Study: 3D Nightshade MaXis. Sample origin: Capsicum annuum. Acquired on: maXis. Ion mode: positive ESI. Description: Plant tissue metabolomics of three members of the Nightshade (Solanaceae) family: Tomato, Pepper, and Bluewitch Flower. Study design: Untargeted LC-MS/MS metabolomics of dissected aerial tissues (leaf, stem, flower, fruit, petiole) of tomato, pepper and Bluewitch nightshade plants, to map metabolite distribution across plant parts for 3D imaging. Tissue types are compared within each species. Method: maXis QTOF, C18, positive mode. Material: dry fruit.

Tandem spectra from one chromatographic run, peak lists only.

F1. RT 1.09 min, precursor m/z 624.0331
M/Z, I(rel)
125.991, 1
245.938, 1
247.936, 2
269.936, 1
289.944, 2
290.927, 2
310.997, 1
311.944, 2
329.956, 1
331.957, 2
332.951, 1
351.960, 3
391.974, 1
393.971, 7
395.967, 2
413.979, 3
415.971, 4
416.960, 1
455.991, 3
457.984, 2
475.996, 4
477.986, 6
478.987, 1
540.005, 13
541.010, 3
558.016, 5
622.029, 100
624.033, 4

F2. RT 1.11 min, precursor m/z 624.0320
M/Z, I(rel)
229.926, 1
245.941, 1
267.942, 2
287.947, 1
289.942, 3
290.928, 1
311.948, 1
329.956, 2
331.954, 4
333.950, 2
336.956, 1
351.961, 2
353.959, 2
373.965, 2
393.969, 6
413.976, 5
415.970, 3
455.983, 4
457.987, 2
475.993, 5
476.990, 2
477.989, 7
493.993, 1
540.006, 17
541.003, 4
558.015, 7
622.030, 100
624.031, 4

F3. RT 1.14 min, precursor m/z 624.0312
M/Z, I(rel)
269.936, 1
287.945, 1
289.944, 2
290.928, 1
291.939, 1
292.918, 1
309.952, 1
311.947, 1
329.958, 1
331.954, 2
351.959, 2
393.971, 3
413.976, 3
415.970, 4
416.958, 2
455.989, 3
457.982, 1
475.991, 4
477.987, 6
540.006, 12
541.011, 2
558.016, 5
622.028, 100
624.038, 4

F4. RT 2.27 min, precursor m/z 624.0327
M/Z, I(rel)
137.064, 1
267.938, 1
269.937, 2
270.921, 1
274.931, 1
289.943, 2
290.008, 1
291.937, 2
292.927, 2
329.954, 1
331.954, 3
351.959, 2
393.970, 4
395.963, 1
413.976, 3
415.972, 2
433.977, 2
455.988, 5
457.981, 1
475.995, 4
477.989, 8
540.004, 15
541.004, 1
558.017, 6
602.020, 2
622.029, 100
624.034, 3

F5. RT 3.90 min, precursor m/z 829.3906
M/Z, I(rel)
120.082, 6
137.071, 9
146.059, 8
165.140, 3
199.123, 3
222.160, 3
250.155, 100
251.158, 20
265.130, 3
282.114, 4
293.127, 4
309.123, 6
310.192, 11
311.195, 6
312.207, 7
338.185, 16
339.189, 4
356.194, 10
363.090, 8
364.099, 3
365.104, 7
429.182, 3
457.261, 3
474.205, 3
667.324, 3
723.345, 3
724.343, 3
829.389, 8

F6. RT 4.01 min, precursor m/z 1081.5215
M/Z, I(rel)
111.049, 4
117.034, 4
129.055, 4
145.028, 15
149.057, 4
177.055, 100
178.058, 30
187.149, 5
195.064, 6
243.098, 8
305.103, 11
306.100, 5
323.106, 12

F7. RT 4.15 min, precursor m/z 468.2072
M/Z, I(rel)
133.102, 8
145.101, 11
158.081, 16
159.116, 15
199.147, 12
209.130, 24
211.149, 8
213.164, 15
223.148, 11
225.160, 18
227.143, 16
227.182, 11
229.159, 9
241.160, 9
241.196, 12
255.173, 8
295.205, 8
319.240, 36
320.244, 14
337.252, 69
338.257, 21
339.263, 11
412.285, 100
413.288, 28
414.295, 8
430.294, 12
431.296, 9
468.207, 18

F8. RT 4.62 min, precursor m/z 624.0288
M/Z, I(rel)
274.932, 2
286.952, 2
287.951, 3
289.942, 3
290.002, 2
290.926, 2
311.949, 3
331.956, 2
351.959, 2
373.973, 1
393.971, 4
395.964, 2
413.978, 2
415.970, 4
416.959, 1
455.989, 4
457.984, 2
475.994, 4
477.986, 5
478.984, 2
540.006, 16
541.006, 3
558.019, 6
559.027, 2
622.028, 100
622.124, 2
624.035, 3

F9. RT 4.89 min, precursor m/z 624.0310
M/Z, I(rel)
212.918, 1
248.982, 2
271.931, 2
287.950, 2
288.926, 2
289.944, 2
290.929, 2
291.941, 2
331.954, 2
349.961, 2
351.962, 3
373.959, 1
393.974, 4
394.968, 2
411.980, 2
413.978, 3
414.953, 2
415.971, 4
455.983, 5
457.978, 2
475.994, 4
477.987, 5
520.000, 1
540.005, 14
541.009, 2
558.018, 5
622.029, 100
624.030, 6

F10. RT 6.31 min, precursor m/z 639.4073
M/Z, I(rel)
639.407, 100

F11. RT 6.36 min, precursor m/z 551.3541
M/Z, I(rel)
551.282, 4
551.355, 100

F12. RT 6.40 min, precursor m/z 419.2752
M/Z, I(rel)
293.134, 7
419.276, 100

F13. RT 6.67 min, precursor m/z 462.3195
M/Z, I(rel)
117.034, 5
145.029, 17
146.030, 7
177.054, 100
178.059, 17
181.120, 4
350.155, 6
402.258, 6

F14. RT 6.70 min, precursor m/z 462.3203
M/Z, I(rel)
145.028, 21
177.055, 100
178.060, 15
181.123, 10
208.133, 15
290.139, 7
350.156, 12
402.259, 13

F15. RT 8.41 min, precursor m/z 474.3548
M/Z, I(rel)
250.104, 3
251.104, 3
362.231, 29
363.235, 4
471.358, 4
472.366, 3
474.355, 100

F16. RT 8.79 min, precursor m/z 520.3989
M/Z, I(rel)
133.100, 5
149.095, 17
163.111, 6
181.123, 5
190.123, 6
191.107, 24
204.139, 5
208.055, 5
209.119, 7
232.134, 14
237.109, 6
238.118, 4
250.144, 100
251.147, 20
260.129, 4
278.138, 29
279.142, 5
296.149, 23
408.270, 13
409.276, 7
520.399, 83

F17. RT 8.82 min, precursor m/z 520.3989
M/Z, I(rel)
149.096, 11
164.116, 3
190.122, 7
191.106, 28
192.111, 4
209.117, 13
232.133, 13
237.113, 4
250.144, 100
251.147, 17
252.148, 4
278.140, 26
279.145, 5
296.150, 18
297.150, 4
408.273, 10
409.277, 5
520.399, 56

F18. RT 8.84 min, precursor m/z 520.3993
M/Z, I(rel)
131.087, 3
135.079, 2
145.099, 2
149.098, 11
163.111, 4
181.121, 5
190.123, 8
191.108, 26
208.058, 3
208.133, 2
209.120, 5
210.120, 2
214.125, 3
219.103, 3
232.132, 15
233.138, 2
237.112, 5
250.144, 100
251.147, 17
252.149, 3
278.139, 26
279.141, 2
296.150, 21
297.152, 4
362.263, 4
408.273, 14
409.274, 4
520.400, 52
